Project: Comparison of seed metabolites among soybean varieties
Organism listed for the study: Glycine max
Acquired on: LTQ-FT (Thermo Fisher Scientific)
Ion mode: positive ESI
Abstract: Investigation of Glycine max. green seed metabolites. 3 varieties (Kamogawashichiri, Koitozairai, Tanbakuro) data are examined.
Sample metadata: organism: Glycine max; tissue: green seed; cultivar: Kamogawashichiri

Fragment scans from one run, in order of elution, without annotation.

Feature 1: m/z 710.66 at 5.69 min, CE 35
minor, up to 5%: m/z 536.98 664.14 543.59 536.34 663.17 673.06 646.52 544.24 207.07
moderate, 5 to 20%: m/z 626.37 290.82 624.93 627.60
major, over 20%: m/z 542.44 458.62

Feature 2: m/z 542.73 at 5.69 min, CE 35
minor, up to 5%: m/z 374.61 497.01 386.92 459.62
major, over 20%: m/z 458.52 290.82

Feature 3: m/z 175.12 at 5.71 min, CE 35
minor, up to 5%: m/z 114.10 117.20 115.24 140.12 131.26
moderate, 5 to 20%: m/z 159.21 70.17 112.10
major, over 20%: m/z 158.12 157.15 60.03 116.16 130.22

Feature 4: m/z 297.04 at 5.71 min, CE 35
major, over 20%: m/z 251.04

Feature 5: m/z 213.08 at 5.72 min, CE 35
moderate, 5 to 20%: m/z 195.13 197.14
major, over 20%: m/z 196.06

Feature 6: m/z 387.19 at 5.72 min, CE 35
minor, up to 5%: m/z 214.21
moderate, 5 to 20%: m/z 196.07
major, over 20%: m/z 213.12

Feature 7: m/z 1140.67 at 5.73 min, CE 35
minor, up to 5%: m/z 1010.56 1054.82 1011.61 1111.75 1112.71 1054.02
moderate, 5 to 20%: m/z 1123.64 1084.75
major, over 20%: m/z 1081.65 1082.68 1121.66 1083.68 1122.67

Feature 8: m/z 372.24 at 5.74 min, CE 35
moderate, 5 to 20%: m/z 154.13 199.21
major, over 20%: m/z 198.13

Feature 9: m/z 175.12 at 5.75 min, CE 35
minor, up to 5%: m/z 140.18 131.21 117.13 115.24
moderate, 5 to 20%: m/z 159.22 70.14 114.12 112.10
major, over 20%: m/z 158.08 157.08 116.13 60.03 130.15

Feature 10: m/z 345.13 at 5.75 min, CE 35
minor, up to 5%: m/z 211.09
major, over 20%: m/z 213.09

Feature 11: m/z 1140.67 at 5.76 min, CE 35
minor, up to 5%: m/z 1124.69 1111.70 1053.65 1011.69 1012.53
moderate, 5 to 20%: m/z 1123.71 1010.70 1084.83
major, over 20%: m/z 1081.66 1082.70 1121.70 1122.72 1083.69

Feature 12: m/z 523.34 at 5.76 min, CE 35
minor, up to 5%: m/z 180.04 504.85 175.20 419.16 351.42 344.28 262.75 368.01
moderate, 5 to 20%: m/z 378.85 337.09 176.25 350.22 209.07 388.92 381.17 373.13
major, over 20%: m/z 390.99 349.17 391.97

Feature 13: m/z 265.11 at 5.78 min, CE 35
major, over 20%: m/z 133.08

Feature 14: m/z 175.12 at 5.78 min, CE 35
minor, up to 5%: m/z 114.06 117.19 131.21 115.23 140.17
moderate, 5 to 20%: m/z 112.11 159.20 70.18
major, over 20%: m/z 158.12 157.14 116.11 60.03 130.19

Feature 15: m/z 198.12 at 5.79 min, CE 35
minor, up to 5%: m/z 60.07
moderate, 5 to 20%: m/z 155.29 95.15
major, over 20%: m/z 154.16

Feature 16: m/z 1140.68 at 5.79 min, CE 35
minor, up to 5%: m/z 1124.59 1010.50 1084.62 1053.70 914.72 1111.71
moderate, 5 to 20%: m/z 1122.65 1083.79 1123.74
major, over 20%: m/z 1081.66 1082.69 1121.64

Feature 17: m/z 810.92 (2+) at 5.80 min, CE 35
moderate, 5 to 20%: m/z 1165.54 788.75 787.98 793.23 1221.60 738.04 667.10 1065.63 681.09 727.74 994.44 723.42 1222.55 666.46 1066.53 308.26
major, over 20%: m/z 680.12 736.43 737.03 1164.62 722.71 665.84

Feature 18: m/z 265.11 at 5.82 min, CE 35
major, over 20%: m/z 133.04

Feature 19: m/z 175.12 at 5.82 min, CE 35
minor, up to 5%: m/z 112.20 114.11 140.13 131.24 117.23 115.17
moderate, 5 to 20%: m/z 70.11 159.10
major, over 20%: m/z 158.08 157.08 116.09 59.98 130.08

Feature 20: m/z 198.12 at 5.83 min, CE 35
minor, up to 5%: m/z 60.09
moderate, 5 to 20%: m/z 155.16 95.08
major, over 20%: m/z 154.16

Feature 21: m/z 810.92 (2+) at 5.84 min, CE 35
minor, up to 5%: m/z 1221.73 794.14 995.62 667.66 994.61 421.28 1166.72
moderate, 5 to 20%: m/z 737.60 1164.64 666.52 1165.62 723.10 722.39 1065.45 665.87 793.17 727.60 1222.63 681.16
major, over 20%: m/z 736.63 680.18 788.13

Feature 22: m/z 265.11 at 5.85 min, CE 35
major, over 20%: m/z 133.07

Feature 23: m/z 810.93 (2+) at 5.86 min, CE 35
minor, up to 5%: m/z 995.62 789.05 1066.60 994.53 1166.65 723.54 308.33 727.68 666.91
moderate, 5 to 20%: m/z 788.15 666.12 1165.60 681.07 722.71 1222.78 1221.63 1065.67 793.49
major, over 20%: m/z 736.65 680.07 737.59 1164.61

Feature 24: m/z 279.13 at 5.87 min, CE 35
minor, up to 5%: m/z 216.33 204.82 149.09
major, over 20%: m/z 147.07

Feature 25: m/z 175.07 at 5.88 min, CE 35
minor, up to 5%: m/z 115.21 114.14 131.15 117.14 72.08
moderate, 5 to 20%: m/z 70.13 159.25 112.13
major, over 20%: m/z 158.15 157.15 116.07 60.04 130.11

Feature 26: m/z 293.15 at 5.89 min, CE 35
minor, up to 5%: m/z 130.03 159.13 275.22 158.07 116.17 229.17
moderate, 5 to 20%: m/z 274.17
major, over 20%: m/z 147.04

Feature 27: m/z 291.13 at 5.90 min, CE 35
minor, up to 5%: m/z 229.11 134.26 210.20 131.08
moderate, 5 to 20%: m/z 115.05 274.23 176.09 159.13 246.25
major, over 20%: m/z 273.13 158.11 228.10 133.11 116.07

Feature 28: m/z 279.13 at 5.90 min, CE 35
minor, up to 5%: m/z 205.06 216.31 149.10 133.18 260.20 191.24 261.16
moderate, 5 to 20%: m/z 148.09
major, over 20%: m/z 147.09

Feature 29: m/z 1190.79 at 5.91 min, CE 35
minor, up to 5%: m/z 892.46 1087.36 665.53 1084.01 1057.57
moderate, 5 to 20%: m/z 1043.33 647.49
major, over 20%: m/z 1101.31 1101.92

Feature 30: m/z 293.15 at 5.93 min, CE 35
minor, up to 5%: m/z 130.06 229.15 159.11 275.21 158.17 116.18
moderate, 5 to 20%: m/z 274.17
major, over 20%: m/z 147.10

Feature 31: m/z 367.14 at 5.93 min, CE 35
minor, up to 5%: m/z 185.28 331.16
moderate, 5 to 20%: m/z 349.13 222.03 105.08 350.06
major, over 20%: m/z 184.21 104.07 198.21

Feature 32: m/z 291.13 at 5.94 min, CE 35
minor, up to 5%: m/z 246.30 131.02 175.19
moderate, 5 to 20%: m/z 116.05 115.08 274.16 176.09 159.12
major, over 20%: m/z 273.16 158.06 133.10 228.11

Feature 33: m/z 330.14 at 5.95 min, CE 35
minor, up to 5%: m/z 312.97 312.03 196.18
moderate, 5 to 20%: m/z 311.11
major, over 20%: m/z 184.10

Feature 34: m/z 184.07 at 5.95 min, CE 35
minor, up to 5%: m/z 166.32 71.12
moderate, 5 to 20%: m/z 60.13 167.05 87.14
major, over 20%: m/z 86.06 125.02

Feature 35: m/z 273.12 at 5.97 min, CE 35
minor, up to 5%: m/z 140.12 256.23 98.06
moderate, 5 to 20%: m/z 116.12 210.10 255.17 159.08
major, over 20%: m/z 158.08

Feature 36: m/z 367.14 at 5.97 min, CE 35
moderate, 5 to 20%: m/z 221.03 222.16 174.06 308.89 337.10 263.82 185.30 139.96 265.26 178.27 129.10 305.91 323.98 307.22 336.18 310.44 246.23 329.85
major, over 20%: m/z 184.18 104.06 198.15 349.07

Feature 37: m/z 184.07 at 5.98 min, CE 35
minor, up to 5%: m/z 87.04 166.09 71.16 168.02
moderate, 5 to 20%: m/z 60.04 167.05
major, over 20%: m/z 86.09 125.06

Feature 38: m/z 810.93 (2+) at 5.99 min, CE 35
moderate, 5 to 20%: m/z 727.82 680.93 1165.72 1221.56 1065.52 1222.65 738.12 1066.60 789.08 308.36 793.84 667.02 671.63 1358.73 728.69
major, over 20%: m/z 737.06 736.39 680.09 666.21 722.78 1164.63 788.25

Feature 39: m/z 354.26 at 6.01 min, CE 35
moderate, 5 to 20%: m/z 148.13
major, over 20%: m/z 207.12 104.11

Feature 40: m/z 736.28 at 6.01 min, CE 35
major, over 20%: m/z 397.05

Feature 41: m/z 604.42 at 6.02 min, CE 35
moderate, 5 to 20%: m/z 455.03 471.07 393.80
major, over 20%: m/z 457.12 443.05 390.08 475.49 287.16 354.31

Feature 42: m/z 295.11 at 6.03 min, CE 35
minor, up to 5%: m/z 130.08 104.09 277.10
major, over 20%: m/z 148.09

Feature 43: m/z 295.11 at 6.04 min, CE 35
minor, up to 5%: m/z 104.18 237.05 130.07
major, over 20%: m/z 148.07

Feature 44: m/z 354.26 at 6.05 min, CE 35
minor, up to 5%: m/z 208.16 335.22
moderate, 5 to 20%: m/z 249.09 130.01
major, over 20%: m/z 207.13 104.14 148.10

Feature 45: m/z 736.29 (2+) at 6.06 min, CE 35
moderate, 5 to 20%: m/z 525.06 472.06 443.13
major, over 20%: m/z 666.61 588.14 522.05 589.25 717.25

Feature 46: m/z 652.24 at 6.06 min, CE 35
minor, up to 5%: m/z 634.99
moderate, 5 to 20%: m/z 343.02 414.84 442.14 607.17 472.03 520.06 487.58 468.61 259.11 632.18 306.98 272.00 308.17
major, over 20%: m/z 324.96 288.90 486.81 504.97 252.90 633.02

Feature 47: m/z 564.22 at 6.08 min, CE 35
minor, up to 5%: m/z 324.90 163.07
major, over 20%: m/z 255.03 416.86

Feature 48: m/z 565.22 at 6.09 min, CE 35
minor, up to 5%: m/z 162.95 417.83
moderate, 5 to 20%: m/z 256.01 324.81
major, over 20%: m/z 254.94 416.85

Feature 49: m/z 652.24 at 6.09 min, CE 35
moderate, 5 to 20%: m/z 614.24 621.80 440.87 259.28 241.10 306.61 632.15
major, over 20%: m/z 325.05 289.09 471.93 633.06 299.82 342.99 487.44 486.56 235.18 607.69 344.00 634.23 253.23 217.34 323.60

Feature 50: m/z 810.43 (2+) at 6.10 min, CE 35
minor, up to 5%: m/z 681.39 1222.65 994.55 789.18 1166.52 308.26 727.89 794.03 1066.68
moderate, 5 to 20%: m/z 737.54 788.11 665.92 722.72 1165.57 1221.67 666.79 1065.55 793.13
major, over 20%: m/z 736.67 679.87 680.53 1164.65

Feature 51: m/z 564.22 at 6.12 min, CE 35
minor, up to 5%: m/z 163.05 416.33 237.17 325.20
major, over 20%: m/z 255.01 416.97

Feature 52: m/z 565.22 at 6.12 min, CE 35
minor, up to 5%: m/z 256.09 324.95 417.99 163.11
major, over 20%: m/z 255.00 416.84

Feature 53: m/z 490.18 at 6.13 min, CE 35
major, over 20%: m/z 148.10

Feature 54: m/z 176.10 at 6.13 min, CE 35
minor, up to 5%: m/z 158.27
moderate, 5 to 20%: m/z 160.18
major, over 20%: m/z 159.08

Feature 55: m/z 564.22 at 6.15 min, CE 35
minor, up to 5%: m/z 163.01 324.97
major, over 20%: m/z 255.01 416.84

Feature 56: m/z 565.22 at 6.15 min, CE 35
minor, up to 5%: m/z 418.04 163.00 324.94
moderate, 5 to 20%: m/z 256.08
major, over 20%: m/z 254.93 416.84

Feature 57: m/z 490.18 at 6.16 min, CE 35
major, over 20%: m/z 148.06

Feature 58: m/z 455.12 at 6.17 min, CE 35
moderate, 5 to 20%: m/z 436.97 275.23 201.93 195.13 436.35 243.08
major, over 20%: m/z 293.21 365.27

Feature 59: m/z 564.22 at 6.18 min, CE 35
minor, up to 5%: m/z 163.10 324.96 416.26
major, over 20%: m/z 255.06 416.92

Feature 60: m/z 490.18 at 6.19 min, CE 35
minor, up to 5%: m/z 378.04 360.11
major, over 20%: m/z 148.09
